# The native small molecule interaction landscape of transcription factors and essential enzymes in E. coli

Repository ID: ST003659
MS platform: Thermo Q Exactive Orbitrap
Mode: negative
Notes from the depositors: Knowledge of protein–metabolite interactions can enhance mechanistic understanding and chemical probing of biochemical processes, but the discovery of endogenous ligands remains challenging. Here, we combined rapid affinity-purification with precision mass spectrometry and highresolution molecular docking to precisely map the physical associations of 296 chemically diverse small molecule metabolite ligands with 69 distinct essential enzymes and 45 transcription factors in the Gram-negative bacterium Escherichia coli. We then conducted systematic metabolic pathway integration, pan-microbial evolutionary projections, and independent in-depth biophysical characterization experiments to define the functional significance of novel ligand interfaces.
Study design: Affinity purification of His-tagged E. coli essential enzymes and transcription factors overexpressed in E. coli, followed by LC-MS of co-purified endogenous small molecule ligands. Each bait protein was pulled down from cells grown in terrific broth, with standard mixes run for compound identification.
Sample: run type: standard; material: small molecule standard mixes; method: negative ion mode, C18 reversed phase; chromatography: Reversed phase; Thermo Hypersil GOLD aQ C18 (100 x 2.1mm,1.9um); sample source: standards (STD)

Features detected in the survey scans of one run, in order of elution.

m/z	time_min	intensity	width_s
440.843	3.96	4.2e4	15
267.160	3.96	4.0e4	25
270.114	3.96	3.8e4	11
416.114	3.96	3.2e4	4
322.887	3.96	2.9e4	12
442.841	3.96	2.8e4	11
277.922	3.96	2.6e4	38
471.260	3.96	2.5e4	30
209.961	3.96	2.4e4	36
345.228	3.96	2.4e4	29
344.907	3.96	2.3e4	10
720.747	3.96	2.3e4	6
570.847	3.96	2.2e4	11
400.884	3.96	2.2e4	7
275.169	3.96	2.0e4	7
484.836	3.96	2.0e4	8
279.918	3.96	1.9e4	9
410.853	3.96	1.9e4	8
164.839	3.96	1.8e4	7
313.145	3.98	6.8e4	6
258.906	3.98	6.5e4	40
353.200	3.98	6.4e4	13
325.201	3.98	6.3e4	15
226.934	3.98	5.3e4	16
397.225	3.98	4.2e4	22
210.958	3.98	4.0e4	43
222.899	3.98	3.3e4	44
256.098	3.98	2.9e4	8
326.864	3.98	2.7e4	11
385.223	3.98	2.6e4	39
162.033	3.98	2.6e4	10
542.807	3.98	2.2e4	11
347.171	3.98	2.2e4	15
406.907	3.98	2.1e4	10
282.908	3.98	1.9e4	8
221.081	3.99	1.2e5	5
248.924	3.99	8.5e4	15
392.896	3.99	6.7e4	13
470.820	3.99	4.6e4	15
297.170	3.99	4.5e4	15
652.760	3.99	4.1e4	15
548.852	3.99	4.1e4	12
191.107	3.99	3.9e4	24
379.156	3.99	3.8e4	14
538.830	3.99	3.5e4	12
590.789	3.99	3.1e4	10
321.904	3.99	2.9e4	13
310.887	3.99	2.8e4	10
423.872	3.99	2.8e4	10
231.160	3.99	2.6e4	7
223.133	3.99	2.6e4	14
571.084	3.99	2.6e4	6
526.829	3.99	2.5e4	8
328.890	3.99	2.5e4	10
240.950	3.99	2.3e4	11
378.883	3.99	2.2e4	8
177.091	3.99	2.1e4	9
614.795	3.99	2.0e4	7
266.017	3.99	2.0e4	8
280.974	3.99	1.9e4	5
217.126	3.99	1.9e4	11
547.312	3.99	1.9e4	15
522.829	3.99	1.8e4	10
496.808	3.99	1.8e4	7
366.850	3.99	1.8e4	6
169.437	3.99	1.6e4	6
564.829	4.01	1.0e5	14
371.150	4.01	6.1e4	30
243.066	4.01	5.9e4	13
251.071	4.01	4.3e4	13
600.778	4.01	4.1e4	15
444.866	4.01	3.2e4	11
436.887	4.01	3.0e4	11
297.047	4.01	2.8e4	5
440.889	4.01	2.7e4	6
486.882	4.01	2.6e4	11
457.244	4.01	2.1e4	13
473.239	4.01	1.9e4	15
164.983	4.01	1.8e4	14
307.097	4.03	5.5e4	4
301.165	4.03	3.2e4	77
162.841	4.03	2.1e4	8
531.318	4.03	2.0e4	7
228.160	4.03	1.9e4	14
329.176	4.05	1.1e5	5
534.214	4.05	9.8e4	4
224.027	4.05	8.8e4	5
225.025	4.05	6.4e4	5
281.176	4.05	6.2e4	13
570.191	4.05	2.9e4	7
441.250	4.05	2.4e4	26
503.286	4.05	1.8e4	8
437.028	4.06	1.3e5	5
307.070	4.06	1.2e5	5
357.194	4.06	1.2e5	5
323.048	4.06	1.1e5	5
334.109	4.06	1.1e5	6
309.205	4.06	9.6e4	3
389.128	4.06	9.3e4	5
337.064	4.06	9.2e4	5
582.964	4.06	8.0e4	6
229.093	4.06	7.8e4	4
520.995	4.06	7.8e4	6
391.144	4.06	7.8e4	5
337.184	4.06	7.3e4	16
517.003	4.06	7.0e4	6
375.167	4.06	6.7e4	4
536.957	4.06	6.5e4	6
491.105	4.06	6.2e4	5
313.058	4.06	5.9e4	4
361.047	4.06	5.5e4	4
394.991	4.06	5.0e4	4
183.010	4.06	4.6e4	43
383.175	4.06	4.6e4	4
614.936	4.06	3.7e4	4
504.987	4.06	3.7e4	4
467.021	4.06	3.4e4	4
413.218	4.06	3.3e4	56
357.123	4.06	2.8e4	6
550.974	4.06	2.8e4	4
485.276	4.06	2.6e4	20
331.028	4.08	1.1e5	5
407.016	4.08	8.3e4	6
287.186	4.08	8.0e4	11
506.982	4.08	6.9e4	6
294.182	4.08	5.6e4	4
328.184	4.08	4.9e4	15
600.970	4.08	4.8e4	5
421.226	4.08	4.5e4	9
204.942	4.08	4.4e4	133
604.946	4.08	4.2e4	5
367.214	4.08	4.2e4	14
666.915	4.08	3.3e4	4
473.275	4.08	3.0e4	43
366.996	4.08	3.0e4	4
392.114	4.08	2.9e4	9
487.255	4.08	2.6e4	33
491.004	4.08	2.4e4	4
459.260	4.08	2.3e4	4
419.192	4.08	2.2e4	21
217.108	4.08	2.1e4	14
535.312	4.08	1.8e4	11
313.202	4.10	8.9e4	15
399.238	4.10	3.8e4	55
256.192	4.12	4.4e4	4
313.970	4.12	3.8e4	4
371.207	4.12	3.7e4	24
455.142	4.13	1.3e5	15
197.060	4.13	9.9e4	6
155.107	4.13	5.3e4	9
393.171	4.13	5.2e4	16
604.896	4.13	4.9e4	6
371.244	4.13	4.2e4	27
273.207	4.13	2.9e4	14
272.129	4.13	2.8e4	5
323.188	4.15	8.3e4	12
175.075	4.15	7.3e4	7
368.150	4.15	6.2e4	4
351.134	4.15	5.4e4	4
445.115	4.15	5.3e4	6
165.091	4.15	3.7e4	5
235.134	4.15	3.1e4	4
533.297	4.15	1.9e4	11
553.091	4.17	1.3e5	4
218.094	4.17	1.2e5	4
507.086	4.17	1.2e5	4
361.151	4.17	1.1e5	4
314.093	4.17	1.0e5	6
229.144	4.17	8.5e4	16
413.104	4.17	8.5e4	4
491.123	4.17	8.2e4	4
320.058	4.17	8.1e4	4
407.156	4.17	4.4e4	4
185.521	4.17	4.0e4	4
637.044	4.17	3.9e4	4
217.087	4.17	3.8e4	4
295.191	4.17	2.9e4	16
411.239	4.17	2.8e4	30
455.265	4.17	2.8e4	25
585.100	4.17	2.3e4	7
317.197	4.17	2.2e4	13
545.296	4.17	1.8e4	6
357.228	4.18	4.9e4	52
355.212	4.18	4.3e4	41
312.921	4.18	3.4e4	37
440.114	4.18	3.1e4	4
231.142	4.18	2.2e4	16
547.312	4.18	2.1e4	7
227.092	4.18	1.9e4	19
562.885	4.20	2.9e4	7
401.254	4.20	2.8e4	40
465.145	4.20	2.5e4	5
272.922	4.20	2.1e4	15
282.908	4.20	2.1e4	19
448.866	4.20	2.0e4	14
337.205	4.22	3.9e4	18
307.195	4.22	3.1e4	11
342.199	4.22	2.8e4	15
507.281	4.22	1.8e4	5
173.081	4.22	1.8e4	8
287.223	4.24	7.0e4	11
295.155	4.24	7.0e4	5
291.124	4.24	6.6e4	6
251.165	4.24	4.3e4	15
445.244	4.24	3.2e4	45
526.829	4.24	2.5e4	18
636.795	4.24	2.4e4	5
196.943	4.24	1.9e4	10
459.260	4.26	2.1e4	14
268.886	4.27	6.5e4	26
407.191	4.27	4.0e4	52
366.849	4.27	2.6e4	19
454.842	4.27	2.6e4	20
359.244	4.27	2.5e4	21
453.843	4.27	2.0e4	16
430.816	4.27	2.0e4	12
257.103	4.27	1.8e4	9
436.119	4.29	1.2e5	4
297.207	4.29	1.0e5	10
293.140	4.29	7.0e4	9
235.170	4.29	4.5e4	5
499.865	4.29	4.2e4	4
424.867	4.29	4.0e4	104
311.925	4.29	2.9e4	18
443.265	4.29	2.4e4	21
163.003	4.29	2.3e4	9
517.301	4.29	2.2e4	13
393.087	4.29	2.2e4	4
384.907	4.29	2.1e4	14
427.270	4.29	1.8e4	6
287.114	4.29	1.6e4	7
270.208	4.31	1.1e5	5
343.249	4.31	5.6e4	12
369.228	4.31	2.8e4	35
245.176	4.31	2.2e4	10
229.180	4.33	9.8e4	18
469.157	4.33	8.2e4	17
325.201	4.33	6.0e4	18
367.231	4.33	3.5e4	16
270.926	4.33	3.2e4	36
214.948	4.33	2.8e4	24
423.261	4.33	2.5e4	12
366.913	4.33	2.4e4	15
484.836	4.33	2.4e4	16
422.871	4.34	1.3e5	101
308.891	4.34	1.3e5	125
392.895	4.34	8.2e4	25
417.211	4.34	5.8e4	26
600.778	4.34	4.8e4	22
500.848	4.34	4.7e4	26
749.251	4.34	4.3e4	5
370.890	4.34	4.1e4	25
274.957	4.34	4.1e4	40
272.959	4.34	3.9e4	20
352.898	4.34	3.4e4	24
280.912	4.34	3.2e4	21
650.812	4.34	2.9e4	13
344.907	4.34	2.6e4	20
554.803	4.34	2.6e4	6
522.829	4.34	2.5e4	19
453.866	4.34	2.5e4	9
412.854	4.34	2.4e4	14
438.880	4.34	2.3e4	7
229.108	4.34	2.2e4	13
260.902	4.34	2.2e4	14
335.223	4.34	1.7e4	6
310.924	4.36	1.2e5	25
516.826	4.36	1.1e5	25
253.181	4.36	1.0e5	10
409.161	4.36	7.8e4	4
210.070	4.36	5.9e4	4
694.788	4.36	4.7e4	16
428.820	4.36	4.5e4	24
372.176	4.36	4.2e4	5
346.902	4.36	3.6e4	34
240.933	4.36	3.3e4	42
720.747	4.36	3.1e4	16
514.863	4.36	2.7e4	15
406.893	4.36	2.5e4	20
200.989	4.36	2.4e4	37
185.154	4.36	2.3e4	13
169.437	4.36	2.1e4	16
227.092	4.36	2.0e4	7
326.901	4.38	1.3e5	25
319.097	4.38	1.1e5	6
249.149	4.38	8.2e4	6
169.122	4.38	6.5e4	10
292.913	4.38	6.0e4	139
344.867	4.38	5.8e4	129
191.945	4.38	4.0e4	35
496.807	4.38	3.4e4	20
454.857	4.38	3.3e4	21
606.818	4.38	3.0e4	16
406.905	4.38	3.0e4	19
542.806	4.38	3.0e4	18
310.887	4.38	2.7e4	20
491.859	4.38	2.7e4	13
373.867	4.38	2.7e4	17
457.819	4.38	2.6e4	19
458.884	4.38	2.4e4	16
553.829	4.38	2.4e4	8
174.894	4.38	2.4e4	20
270.883	4.38	2.1e4	12
507.837	4.38	2.1e4	12
262.937	4.40	7.5e4	145
385.154	4.40	6.7e4	5
446.124	4.40	4.7e4	6
474.864	4.40	3.9e4	24
590.788	4.40	3.8e4	22
574.824	4.40	3.8e4	19
356.892	4.40	3.6e4	38
584.815	4.40	3.4e4	18
504.875	4.40	3.2e4	19
299.223	4.40	3.1e4	21
356.923	4.40	3.0e4	17
328.890	4.40	2.9e4	19
588.843	4.40	2.3e4	13
310.931	4.40	2.3e4	16
492.831	4.40	2.1e4	6
181.159	4.40	2.0e4	5
522.853	4.40	1.9e4	12
389.180	4.41	8.2e4	6
367.248	4.41	5.3e4	26
360.901	4.41	3.5e4	21
566.845	4.41	3.5e4	15
614.794	4.41	3.0e4	19
175.017	4.41	2.5e4	20
558.778	4.41	2.4e4	14
517.827	4.41	2.1e4	17
572.799	4.41	2.1e4	6
426.839	4.41	1.9e4	8
346.864	4.41	1.8e4	18
552.827	4.43	8.1e4	115
353.215	4.43	6.1e4	33
536.833	4.43	4.6e4	82
538.829	4.43	4.5e4	21
315.217	4.43	4.0e4	29
323.884	4.43	3.8e4	38
616.839	4.43	3.3e4	14
460.883	4.43	3.1e4	17
400.884	4.43	2.9e4	21
355.898	4.43	2.9e4	20
217.107	4.43	2.7e4	6
620.815	4.43	2.4e4	8
435.238	4.45	9.4e4	5
189.091	4.45	8.7e4	6
301.202	4.45	4.7e4	26
385.188	4.45	2.8e4	42
405.213	4.45	2.7e4	17
390.861	4.45	2.5e4	21
433.222	4.46	5.9e4	7
271.104	4.46	4.6e4	4
204.017	4.46	4.4e4	69
245.157	4.46	3.5e4	21
257.212	4.48	1.3e5	8
217.034	4.48	1.3e5	58
321.210	4.48	8.4e4	18
649.184	4.48	5.2e4	4
383.243	4.48	5.0e4	39
385.259	4.48	4.6e4	46
277.052	4.48	4.2e4	4
239.165	4.48	4.2e4	43
413.254	4.48	4.0e4	39
329.197	4.48	3.6e4	15
363.087	4.48	3.4e4	5
216.038	4.48	2.7e4	38
313.078	4.50	1.2e5	5
297.046	4.50	7.4e4	6
248.971	4.50	6.8e4	10
167.833	4.50	6.8e4	63
359.185	4.50	6.3e4	5
387.044	4.50	4.9e4	8
278.082	4.50	4.8e4	4
231.050	4.50	4.5e4	21
501.032	4.50	4.3e4	8
312.226	4.50	4.0e4	18
445.207	4.50	3.6e4	5
297.134	4.50	3.1e4	31
641.018	4.51	1.0e5	10
413.118	4.51	7.5e4	10
855.416	4.51	7.4e4	5
278.268	4.51	6.3e4	7
383.169	4.51	6.0e4	7
396.043	4.51	5.9e4	6
800.951	4.51	5.9e4	9
323.222	4.51	5.4e4	19
389.042	4.51	5.2e4	9
421.117	4.51	4.2e4	6
399.275	4.51	4.2e4	37
267.013	4.51	4.0e4	7
381.229	4.51	3.9e4	25
577.050	4.51	3.6e4	7
178.999	4.51	3.2e4	63
276.053	4.51	3.1e4	26
441.285	4.51	3.1e4	33
639.022	4.51	2.8e4	6
426.072	4.53	1.3e5	8
203.143	4.53	1.3e5	8
329.233	4.53	1.2e5	14
262.038	4.53	1.2e5	61
